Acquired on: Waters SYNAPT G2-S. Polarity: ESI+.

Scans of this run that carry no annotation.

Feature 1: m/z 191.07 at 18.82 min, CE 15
{"ms2": [[53.82, 626], [55.80, 600], [84.85, 592], [88.64, 523], [93.30, 626], [100.49, 1000], [102.13, 643], [110.54, 506], [126.40, 558], [128.62, 609], [145.25, 669], [171.59, 515], [176.17, 892], [191.46, 515]]}

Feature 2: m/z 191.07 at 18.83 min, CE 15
{"ms2": [[52.59, 109], [53.76, 106], [71.33, 115], [85.01, 138], [108.68, 201], [117.00, 115], [123.40, 558], [130.89, 108], [135.08, 333], [138.12, 1000], [147.04, 218], [161.79, 121], [173.11, 149], [175.12, 327]]}

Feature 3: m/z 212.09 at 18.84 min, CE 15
{"ms2": [[50.36, 1000], [53.85, 775], [56.39, 435], [58.50, 547], [65.93, 411], [74.19, 524], [79.44, 656], [86.95, 489], [118.73, 513], [120.35, 524], [125.18, 579], [131.04, 608], [153.66, 411], [202.09, 447]]}

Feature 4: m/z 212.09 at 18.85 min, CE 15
{"ms2": [[54.43, 153], [67.60, 455], [78.98, 161], [98.54, 243], [100.54, 1000], [115.09, 78], [119.01, 98], [119.06, 94], [129.03, 310], [131.02, 129], [137.63, 67], [147.04, 98], [159.05, 86], [161.04, 114]]}

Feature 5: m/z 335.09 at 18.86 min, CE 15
{"ms2": [[78.98, 191], [122.95, 306], [138.95, 1000], [139.95, 149], [140.94, 142], [156.96, 317], [162.98, 291], [164.96, 290], [190.98, 161], [194.97, 132], [201.00, 150], [219.01, 515], [220.01, 162], [261.05, 506]]}

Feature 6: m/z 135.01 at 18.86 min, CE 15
{"ms2": [[63.26, 1000], [63.33, 234], [78.98, 103], [83.43, 44], [110.72, 40], [113.68, 32], [135.00, 59]]}

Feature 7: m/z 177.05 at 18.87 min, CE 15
{"ms2": [[60.29, 1000], [62.65, 725], [75.03, 240], [77.01, 175], [78.25, 893], [97.01, 179], [113.00, 165], [117.00, 240], [129.04, 165], [131.01, 249], [135.01, 302], [159.04, 855], [160.05, 258], [161.05, 141]]}

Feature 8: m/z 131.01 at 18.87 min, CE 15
{"ms2": [[78.98, 875], [113.00, 500], [126.80, 1000]]}

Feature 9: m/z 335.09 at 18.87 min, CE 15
{"ms2": [[78.98, 166], [122.96, 290], [138.95, 1000], [139.95, 211], [140.96, 196], [156.96, 519], [159.04, 221], [162.98, 346], [164.96, 291], [190.98, 381], [201.00, 297], [219.01, 859], [261.05, 943], [262.05, 315]]}

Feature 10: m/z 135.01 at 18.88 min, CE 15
{"ms2": [[69.14, 424], [74.10, 598], [80.98, 849], [92.02, 594], [105.00, 1000], [118.59, 576], [135.01, 849]]}

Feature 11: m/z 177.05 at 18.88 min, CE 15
{"ms2": [[62.99, 675], [78.98, 1000], [78.99, 805], [79.05, 167], [85.01, 443], [86.99, 257], [107.02, 236], [116.41, 353], [117.00, 980], [118.00, 218], [127.02, 244], [131.01, 167], [135.01, 416], [159.04, 250]]}

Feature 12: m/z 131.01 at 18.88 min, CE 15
{"ms2": [[72.52, 140], [79.70, 124], [93.38, 283], [94.53, 1000], [103.39, 230], [103.60, 504], [109.94, 159]]}

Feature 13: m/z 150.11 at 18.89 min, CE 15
{"ms2": [[52.55, 464], [55.44, 564], [57.02, 743], [57.74, 471], [75.28, 729], [77.72, 786], [79.45, 736], [82.44, 514], [82.58, 529], [113.08, 1000], [113.21, 743], [115.86, 464], [135.39, 779], [135.61, 771]]}

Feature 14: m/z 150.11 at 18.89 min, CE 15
{"ms2": [[79.31, 1000], [94.07, 317], [107.07, 500], [111.03, 600], [114.85, 317], [132.10, 767]]}

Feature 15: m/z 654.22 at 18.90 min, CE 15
{"ms2": [[57.22, 351], [66.48, 358], [75.77, 333], [80.41, 365], [97.34, 309], [146.41, 337], [159.04, 1000], [177.05, 298], [177.06, 714], [271.58, 316], [294.72, 347], [299.50, 347], [572.51, 305], [626.90, 291]]}

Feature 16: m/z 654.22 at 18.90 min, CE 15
{"ms2": [[159.05, 1000], [177.05, 652], [187.31, 413], [309.27, 196], [335.09, 217], [377.21, 243], [415.89, 196], [485.56, 200], [511.85, 205], [541.89, 205], [549.42, 324], [557.63, 443], [600.03, 302], [637.25, 264]]}

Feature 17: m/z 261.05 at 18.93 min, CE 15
{"ms2": [[50.96, 617], [55.91, 669], [67.79, 579], [74.47, 699], [108.97, 609], [124.96, 624], [128.94, 654], [130.03, 617], [132.73, 722], [151.21, 1000], [158.32, 662], [192.36, 586], [199.83, 632], [217.52, 707]]}

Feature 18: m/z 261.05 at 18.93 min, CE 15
{"ms2": [[58.39, 643], [62.84, 1000], [64.56, 420], [78.85, 218], [107.06, 171], [138.95, 681], [143.78, 191], [155.58, 276], [162.99, 226], [174.98, 171], [198.98, 202], [219.01, 269], [249.37, 685], [252.71, 459]]}

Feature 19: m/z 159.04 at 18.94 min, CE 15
{"ms2": [[56.49, 990], [58.34, 683], [65.01, 615], [66.07, 768], [69.40, 654], [74.82, 625], [75.11, 836], [80.74, 625], [85.11, 625], [100.71, 874], [120.04, 596], [133.69, 605], [139.66, 1000], [156.52, 673]]}

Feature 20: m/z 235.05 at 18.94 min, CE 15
{"ms2": [[63.78, 229], [82.08, 365], [83.39, 271], [103.02, 212], [116.01, 262], [120.93, 322], [123.69, 491], [138.95, 1000], [156.96, 771], [159.04, 669], [174.98, 297], [188.42, 381], [222.08, 220], [229.60, 305]]}

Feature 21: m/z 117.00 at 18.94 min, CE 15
{"ms2": [[61.71, 750], [69.30, 396], [71.55, 412], [114.11, 333], [114.29, 1000]]}

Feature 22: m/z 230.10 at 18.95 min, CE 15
{"ms2": [[73.86, 822], [83.30, 454], [89.02, 497], [103.02, 692], [111.00, 905], [117.00, 411], [133.03, 454], [137.01, 865], [138.10, 411], [159.04, 795], [159.05, 1000], [160.04, 667], [174.09, 605], [177.07, 646]]}

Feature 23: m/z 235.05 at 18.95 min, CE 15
{"ms2": [[59.99, 675], [78.98, 253], [111.07, 185], [134.99, 524], [135.01, 157], [138.95, 1000], [148.97, 482], [156.96, 367], [166.94, 229], [176.07, 157], [176.97, 205], [194.97, 179], [194.97, 271], [195.97, 139]]}

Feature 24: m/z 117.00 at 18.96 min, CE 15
{"ms2": [[53.64, 1000]]}

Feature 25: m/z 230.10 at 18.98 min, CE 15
{"ms2": [[78.98, 1000], [107.06, 550], [115.02, 538], [117.00, 700], [127.08, 337], [145.08, 373], [149.09, 500], [159.04, 380], [159.05, 855], [172.11, 538], [176.38, 400], [212.11, 450], [230.13, 375], [230.18, 550]]}

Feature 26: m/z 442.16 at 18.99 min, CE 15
{"ms2": [[72.55, 444], [111.17, 434], [127.89, 455], [135.01, 746], [155.70, 466], [158.37, 407], [159.04, 898], [177.05, 681], [185.61, 392], [246.80, 423], [261.05, 905], [295.65, 1000], [352.60, 418], [358.43, 550]]}

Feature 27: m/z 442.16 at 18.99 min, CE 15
{"ms2": [[56.05, 203], [78.99, 499], [127.01, 193], [135.01, 212], [151.02, 174], [159.04, 772], [159.05, 1000], [160.05, 172], [177.05, 332], [244.09, 309], [271.14, 126], [331.60, 139], [396.17, 232], [410.14, 135]]}

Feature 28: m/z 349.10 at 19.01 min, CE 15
{"ms2": [[56.11, 279], [65.06, 221], [104.95, 244], [122.95, 260], [127.20, 244], [138.95, 534], [164.96, 275], [202.77, 415], [215.41, 242], [216.36, 277], [256.01, 1000], [261.05, 364], [311.79, 308], [317.96, 221]]}

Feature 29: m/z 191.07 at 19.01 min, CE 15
{"ms2": [[54.89, 311], [61.01, 245], [62.99, 261], [78.99, 1000], [82.94, 283], [85.01, 264], [86.99, 198], [94.47, 981], [103.03, 236], [119.01, 245], [136.00, 245], [140.16, 302], [157.10, 274], [158.27, 264]]}

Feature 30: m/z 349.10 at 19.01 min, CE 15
{"ms2": [[79.05, 327], [122.96, 1000], [138.95, 862], [140.97, 232], [148.97, 237], [156.96, 271], [176.96, 241], [178.98, 245], [189.00, 283], [190.98, 518], [208.99, 262], [219.01, 304], [261.05, 501], [314.15, 207]]}

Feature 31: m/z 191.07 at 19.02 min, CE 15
{"ms2": [[75.69, 833], [78.01, 405], [105.71, 571], [110.07, 381], [117.00, 857], [119.04, 356], [125.04, 929], [131.02, 571], [133.03, 1000], [134.12, 714], [137.10, 571], [158.04, 404], [175.09, 643], [176.08, 452]]}

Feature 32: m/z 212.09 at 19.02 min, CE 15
{"ms2": [[55.18, 581], [56.28, 608], [68.18, 547], [68.71, 507], [73.98, 602], [78.99, 574], [98.87, 567], [119.97, 493], [140.59, 655], [141.83, 1000], [142.98, 507], [148.94, 764], [202.31, 723], [207.79, 729]]}

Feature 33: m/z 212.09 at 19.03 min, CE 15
{"ms2": [[52.48, 1000], [78.50, 126], [78.95, 168], [78.99, 410], [115.02, 184], [126.10, 271], [135.01, 106], [147.05, 113], [155.99, 313], [176.07, 135], [178.07, 129], [179.67, 132], [198.32, 126], [203.49, 242]]}

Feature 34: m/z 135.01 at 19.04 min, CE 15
{"ms2": [[53.99, 51], [56.56, 1000], [59.29, 66], [63.51, 101], [67.04, 44], [71.68, 65], [78.99, 57], [83.94, 36], [105.00, 47], [116.89, 99], [120.02, 63], [121.04, 38], [122.08, 49], [129.17, 70]]}

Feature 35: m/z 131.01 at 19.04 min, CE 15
{"ms2": [[51.60, 134], [62.99, 65], [65.70, 40], [76.91, 41], [78.98, 44], [83.85, 1000], [83.97, 47], [85.95, 283], [91.26, 47], [105.00, 55], [107.02, 139], [126.59, 40]]}

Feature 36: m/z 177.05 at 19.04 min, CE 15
{"ms2": [[70.50, 180], [71.05, 173], [78.98, 1000], [93.05, 226], [103.02, 287], [105.00, 220], [113.00, 247], [119.06, 213], [129.03, 513], [131.01, 260], [132.27, 227], [135.01, 200], [159.04, 387], [160.05, 186]]}

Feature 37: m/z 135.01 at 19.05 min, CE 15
{"ms2": [[62.99, 420], [93.25, 1000], [135.00, 188]]}

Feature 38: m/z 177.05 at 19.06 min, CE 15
{"ms2": [[62.99, 417], [78.98, 672], [87.03, 822], [91.03, 339], [101.01, 274], [104.02, 509], [111.02, 456], [114.88, 378], [119.01, 417], [129.04, 613], [134.03, 326], [141.03, 533], [149.02, 391], [159.04, 1000]]}

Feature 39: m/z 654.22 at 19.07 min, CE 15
{"ms2": [[54.87, 1000], [76.50, 542], [78.12, 502], [136.74, 608], [177.05, 774], [211.60, 582], [234.62, 549], [248.52, 721], [273.90, 542], [282.06, 529], [372.64, 516], [534.44, 608], [590.46, 622], [616.58, 516]]}

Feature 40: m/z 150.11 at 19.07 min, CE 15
{"ms2": [[55.03, 116], [55.81, 969], [58.77, 1000], [60.74, 132], [78.56, 80], [104.61, 58], [109.63, 299], [132.10, 217]]}

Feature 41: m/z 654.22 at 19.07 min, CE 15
{"ms2": [[111.04, 153], [159.04, 1000], [177.05, 206], [177.06, 144], [178.05, 225], [220.22, 229], [300.17, 163], [336.09, 198], [412.13, 188], [576.99, 132], [579.63, 239], [590.36, 132], [608.41, 153], [619.53, 142]]}

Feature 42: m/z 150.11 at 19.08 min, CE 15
{"ms2": [[85.75, 466], [99.14, 1000], [101.24, 655], [101.37, 845]]}

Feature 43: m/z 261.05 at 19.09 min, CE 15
{"ms2": [[54.86, 534], [64.04, 676], [67.95, 567], [81.86, 581], [82.75, 541], [94.76, 608], [100.52, 777], [135.54, 541], [137.01, 709], [160.05, 608], [162.98, 755], [165.03, 554], [220.95, 1000], [248.94, 804]]}

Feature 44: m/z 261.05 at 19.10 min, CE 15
{"ms2": [[51.73, 185], [52.66, 1000], [68.83, 212], [70.89, 135], [78.98, 128], [83.76, 400], [87.06, 364], [87.80, 448], [98.06, 168], [122.95, 177], [138.95, 252], [159.04, 131], [162.98, 252], [177.00, 283]]}

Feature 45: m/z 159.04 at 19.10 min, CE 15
{"ms2": [[59.08, 752], [60.62, 652], [75.34, 719], [81.89, 1000], [102.62, 511], [108.32, 526], [111.03, 593], [116.62, 519], [116.76, 511], [119.98, 585], [123.72, 526], [134.90, 526], [138.80, 704], [155.18, 570]]}

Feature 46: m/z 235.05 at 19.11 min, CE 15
{"ms2": [[58.31, 255], [72.08, 192], [78.98, 730], [120.94, 277], [122.95, 270], [138.95, 912], [138.95, 606], [139.95, 220], [146.94, 340], [148.86, 1000], [167.11, 234], [172.70, 206], [194.97, 312], [235.09, 482]]}

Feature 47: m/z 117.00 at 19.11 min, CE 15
{"ms2": [[57.80, 769], [63.33, 846], [66.49, 908], [92.69, 1000]]}

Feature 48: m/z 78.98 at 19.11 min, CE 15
{"ms2": [[75.20, 1000]]}

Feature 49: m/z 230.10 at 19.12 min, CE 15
{"ms2": [[62.99, 388], [82.38, 1000], [83.72, 941], [109.06, 341], [119.01, 399], [127.02, 340], [129.04, 929], [131.01, 776], [134.05, 518], [147.05, 306], [150.05, 306], [159.04, 824], [171.09, 400], [174.08, 376]]}

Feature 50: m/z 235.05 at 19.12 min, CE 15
{"ms2": [[86.90, 69], [118.00, 73], [138.95, 1000], [142.67, 81], [143.81, 92], [149.10, 89], [156.05, 149], [156.96, 69], [166.12, 80], [167.05, 120], [186.10, 105], [190.97, 85], [194.97, 101], [220.14, 113]]}

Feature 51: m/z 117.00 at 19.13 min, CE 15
{"ms2": [[81.75, 1000], [92.10, 1000]]}

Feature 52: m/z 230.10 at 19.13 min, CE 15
{"ms2": [[81.07, 239], [97.01, 352], [107.00, 240], [119.07, 223], [129.04, 520], [131.08, 256], [135.01, 216], [149.08, 208], [159.04, 1000], [160.04, 536], [161.02, 688], [172.08, 344], [174.09, 523], [213.16, 288]]}

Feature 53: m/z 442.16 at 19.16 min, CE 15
{"ms2": [[63.60, 344], [67.06, 488], [76.21, 261], [81.22, 271], [97.77, 265], [108.59, 255], [141.64, 249], [159.04, 1000], [230.96, 435], [234.22, 321], [259.97, 284], [264.00, 246], [308.55, 265], [364.91, 287]]}

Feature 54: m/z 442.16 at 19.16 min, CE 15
{"ms2": [[69.26, 70], [82.76, 307], [131.01, 83], [152.79, 68], [159.04, 1000], [160.04, 91], [160.34, 118], [177.05, 100], [304.48, 156], [337.58, 83], [350.78, 76], [353.39, 125], [368.66, 95], [400.25, 74]]}

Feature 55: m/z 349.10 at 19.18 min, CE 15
{"ms2": [[71.03, 297], [79.00, 251], [80.98, 318], [81.00, 276], [81.08, 254], [136.83, 239], [138.95, 872], [162.98, 1000], [175.26, 242], [176.27, 263], [219.01, 385], [224.04, 267], [249.04, 309], [261.05, 303]]}

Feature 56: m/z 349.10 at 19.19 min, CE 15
{"ms2": [[59.04, 169], [59.14, 262], [63.77, 332], [79.05, 161], [122.95, 117], [138.95, 253], [151.34, 1000], [162.98, 185], [164.96, 228], [190.98, 169], [219.01, 592], [261.05, 406], [262.05, 283], [302.66, 135]]}

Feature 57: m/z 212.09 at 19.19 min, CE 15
{"ms2": [[52.30, 1000], [55.85, 691], [64.40, 720], [66.78, 645], [89.02, 710], [99.22, 738], [115.11, 916], [118.61, 748], [130.78, 683], [134.09, 683], [147.17, 748], [166.35, 691], [169.04, 776], [173.97, 683]]}

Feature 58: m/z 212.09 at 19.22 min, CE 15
{"ms2": [[78.98, 573], [86.06, 481], [105.00, 333], [106.98, 463], [108.08, 519], [138.95, 407], [158.06, 759], [159.04, 556], [160.36, 333], [170.09, 386], [176.07, 1000], [176.07, 831], [187.09, 445], [195.15, 445]]}

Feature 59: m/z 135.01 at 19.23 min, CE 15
{"ms2": [[53.44, 134], [63.52, 121], [76.21, 128], [77.77, 226], [79.39, 158], [90.27, 110], [98.97, 1000], [106.00, 110], [121.03, 207], [135.01, 134]]}

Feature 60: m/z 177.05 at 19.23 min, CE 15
{"ms2": [[78.98, 200], [78.99, 205], [87.03, 86], [100.77, 400], [103.02, 52], [115.02, 66], [117.00, 85], [119.01, 48], [119.99, 149], [135.01, 56], [150.20, 48], [158.87, 1000], [159.04, 161], [160.04, 211]]}

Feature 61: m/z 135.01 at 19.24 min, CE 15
{"ms2": [[95.06, 349], [97.48, 175], [113.04, 200], [119.99, 675], [120.19, 1000]]}

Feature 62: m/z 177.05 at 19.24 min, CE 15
{"ms2": [[61.01, 330], [62.99, 408], [78.99, 1000], [79.05, 281], [101.00, 676], [103.02, 447], [107.02, 543], [117.00, 777], [119.98, 272], [131.01, 456], [135.01, 971], [137.00, 746], [141.03, 408], [159.04, 757]]}

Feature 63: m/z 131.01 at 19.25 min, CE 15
{"ms2": [[51.36, 222], [57.52, 468], [57.60, 336], [58.03, 261], [60.52, 211], [65.02, 222], [72.05, 386], [94.57, 257], [99.29, 300], [99.81, 1000], [102.10, 497], [105.37, 297], [116.46, 228], [117.67, 307]]}

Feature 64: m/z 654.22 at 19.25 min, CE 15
{"ms2": [[55.89, 777], [71.67, 947], [159.04, 1000], [160.04, 210], [160.05, 191], [177.05, 318], [203.64, 148], [280.18, 148], [297.94, 224], [312.29, 201], [319.95, 201], [414.48, 174], [416.22, 239], [476.03, 246]]}

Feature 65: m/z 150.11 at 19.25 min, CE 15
{"ms2": [[51.08, 365], [63.02, 312], [66.64, 188], [88.39, 165], [93.00, 383], [125.14, 177], [126.10, 177], [134.22, 165], [135.03, 1000]]}

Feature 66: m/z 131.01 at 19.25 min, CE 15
{"ms2": [[78.98, 1000]]}

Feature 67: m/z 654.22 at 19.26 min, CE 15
{"ms2": [[142.04, 58], [159.04, 1000], [161.04, 80], [177.05, 386], [179.05, 225], [226.66, 77], [315.12, 68], [415.10, 122], [443.14, 138], [588.92, 109], [638.26, 74], [645.36, 280], [650.10, 473], [654.41, 71]]}

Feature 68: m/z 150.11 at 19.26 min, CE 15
{"ms2": [[88.08, 1000], [107.06, 486], [109.06, 342], [110.06, 390], [132.10, 659]]}

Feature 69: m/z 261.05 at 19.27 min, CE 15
{"ms2": [[51.78, 826], [54.28, 999], [56.85, 913], [57.35, 870], [62.37, 783], [113.14, 848], [134.09, 840], [136.96, 957], [164.04, 815], [185.10, 793], [204.77, 891], [219.01, 837], [220.76, 1000], [235.30, 935]]}

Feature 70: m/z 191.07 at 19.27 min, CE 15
{"ms2": [[71.14, 1000], [77.00, 209], [101.00, 209], [103.02, 537], [113.07, 264], [115.02, 209], [119.01, 209], [133.03, 291], [146.25, 255], [163.26, 227], [164.13, 191], [165.07, 227], [175.79, 191], [176.08, 537]]}

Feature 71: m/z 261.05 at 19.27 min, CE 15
{"ms2": [[59.24, 1000], [70.21, 260], [94.40, 302], [109.99, 448], [122.95, 750], [138.95, 500], [139.31, 260], [139.95, 333], [162.99, 344], [181.00, 323], [191.97, 271], [217.69, 344], [219.08, 385], [226.67, 281]]}

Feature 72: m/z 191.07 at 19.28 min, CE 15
{"ms2": [[70.94, 385], [77.76, 246], [78.00, 431], [78.99, 336], [87.02, 231], [99.20, 277], [103.02, 415], [115.02, 539], [129.08, 1000], [131.01, 461], [135.06, 382], [156.43, 385], [173.08, 508], [191.11, 461]]}

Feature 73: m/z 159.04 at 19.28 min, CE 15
{"ms2": [[53.11, 688], [63.68, 656], [68.91, 477], [79.49, 500], [82.86, 750], [86.99, 688], [106.38, 1000], [112.32, 797], [113.10, 508], [120.46, 484], [122.15, 711], [123.62, 508], [127.65, 781], [150.98, 664]]}

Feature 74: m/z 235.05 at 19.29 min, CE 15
{"ms2": [[77.26, 127], [83.63, 443], [111.95, 199], [127.02, 172], [136.09, 100], [138.95, 545], [141.93, 1000], [144.07, 285], [156.96, 204], [157.96, 131], [176.10, 217], [179.24, 281], [180.15, 118], [184.07, 103]]}

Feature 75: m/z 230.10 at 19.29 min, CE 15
{"ms2": [[55.91, 1000], [55.97, 324], [78.98, 207], [79.05, 340], [115.42, 133], [117.00, 122], [123.27, 298], [131.01, 410], [133.02, 154], [135.01, 160], [148.11, 128], [159.04, 559], [162.42, 122], [203.09, 181]]}

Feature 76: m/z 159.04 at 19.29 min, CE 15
{"ms2": [[62.99, 411], [71.06, 911], [78.98, 526], [87.03, 525], [103.02, 770], [111.02, 679], [113.00, 734], [117.00, 1000], [126.43, 500], [130.06, 937], [141.03, 436], [156.65, 424], [159.05, 847], [159.20, 436]]}

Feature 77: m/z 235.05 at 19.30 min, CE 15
{"ms2": [[79.05, 365], [120.94, 198], [122.95, 232], [125.09, 198], [135.01, 192], [138.95, 1000], [156.96, 551], [157.37, 150], [174.98, 305], [176.10, 210], [194.97, 198], [201.00, 275], [201.55, 192], [235.06, 162]]}

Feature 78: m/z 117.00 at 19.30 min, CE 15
{"ms2": [[58.46, 1000]]}

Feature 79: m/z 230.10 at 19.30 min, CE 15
{"ms2": [[62.99, 287], [78.98, 688], [131.01, 542], [133.03, 703], [135.01, 498], [141.03, 292], [152.12, 423], [152.99, 498], [159.04, 904], [159.05, 536], [175.12, 454], [183.02, 1000], [188.11, 747], [189.09, 278]]}

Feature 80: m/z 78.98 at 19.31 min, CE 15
{"ms2": [[50.66, 637], [52.74, 875], [52.80, 875], [54.39, 859], [57.47, 780], [59.88, 1000], [60.86, 589], [63.30, 700], [67.93, 812], [72.06, 843], [73.28, 859], [74.05, 637], [75.94, 731], [78.63, 923]]}

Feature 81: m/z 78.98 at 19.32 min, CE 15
{"ms2": [[70.27, 1000]]}

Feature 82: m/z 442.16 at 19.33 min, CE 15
{"ms2": [[57.85, 275], [71.76, 282], [159.04, 1000], [206.51, 265], [210.51, 268], [226.38, 292], [234.49, 265], [243.95, 272], [273.09, 278], [304.69, 250], [310.73, 251], [369.63, 339], [371.79, 285], [423.70, 272]]}

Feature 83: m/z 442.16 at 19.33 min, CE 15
{"ms2": [[67.27, 76], [92.81, 331], [97.20, 649], [115.61, 159], [117.00, 150], [131.01, 98], [135.01, 223], [159.04, 1000], [161.04, 197], [177.05, 166], [255.44, 179], [299.47, 65], [345.91, 89], [365.52, 92]]}

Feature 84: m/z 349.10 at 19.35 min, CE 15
{"ms2": [[52.22, 631], [72.73, 506], [106.08, 587], [138.95, 951], [139.04, 956], [146.95, 488], [156.96, 681], [162.98, 700], [167.71, 794], [184.28, 513], [244.87, 719], [261.05, 1000], [285.51, 506], [313.92, 550]]}

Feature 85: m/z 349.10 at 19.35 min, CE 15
{"ms2": [[106.96, 327], [119.26, 422], [122.96, 614], [138.95, 257], [140.96, 276], [156.96, 473], [159.04, 310], [162.98, 253], [184.64, 265], [190.98, 349], [201.00, 327], [219.01, 851], [261.05, 495], [261.05, 1000]]}

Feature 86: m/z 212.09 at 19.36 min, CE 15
{"ms2": [[68.01, 790], [68.82, 940], [69.81, 927], [75.37, 870], [82.09, 850], [87.27, 870], [108.79, 1000], [112.03, 870], [128.92, 880], [151.19, 840], [154.36, 810], [155.93, 740], [168.54, 850], [189.44, 840]]}

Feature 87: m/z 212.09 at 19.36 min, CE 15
{"ms2": [[70.37, 727], [74.45, 928], [78.98, 194], [86.06, 281], [102.00, 209], [119.01, 266], [127.80, 374], [154.12, 309], [156.71, 316], [160.10, 381], [176.07, 396], [183.01, 187], [187.18, 1000], [194.33, 396]]}

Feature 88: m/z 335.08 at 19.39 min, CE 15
{"ms2": [[79.05, 117], [117.00, 119], [122.95, 273], [138.95, 1000], [139.95, 189], [156.96, 198], [162.98, 126], [164.96, 167], [190.98, 290], [194.97, 205], [201.00, 181], [219.01, 384], [220.01, 119], [261.05, 412]]}

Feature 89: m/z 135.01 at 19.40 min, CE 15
{"ms2": [[54.42, 1000], [58.45, 577], [72.67, 385], [78.98, 744], [83.03, 400], [123.59, 385], [124.44, 590]]}

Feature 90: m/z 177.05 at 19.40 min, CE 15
{"ms2": [[50.45, 428], [78.98, 464], [81.28, 447], [85.01, 277], [87.03, 656], [99.52, 696], [103.02, 1000], [105.00, 527], [115.02, 571], [117.00, 590], [131.01, 544], [135.01, 839], [159.04, 571], [163.09, 295]]}

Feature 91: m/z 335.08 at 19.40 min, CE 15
{"ms2": [[121.94, 95], [122.95, 245], [138.95, 1000], [139.95, 98], [156.96, 314], [159.04, 370], [162.98, 233], [164.96, 341], [172.97, 100], [190.98, 256], [201.00, 167], [202.98, 111], [219.01, 431], [261.05, 459]]}
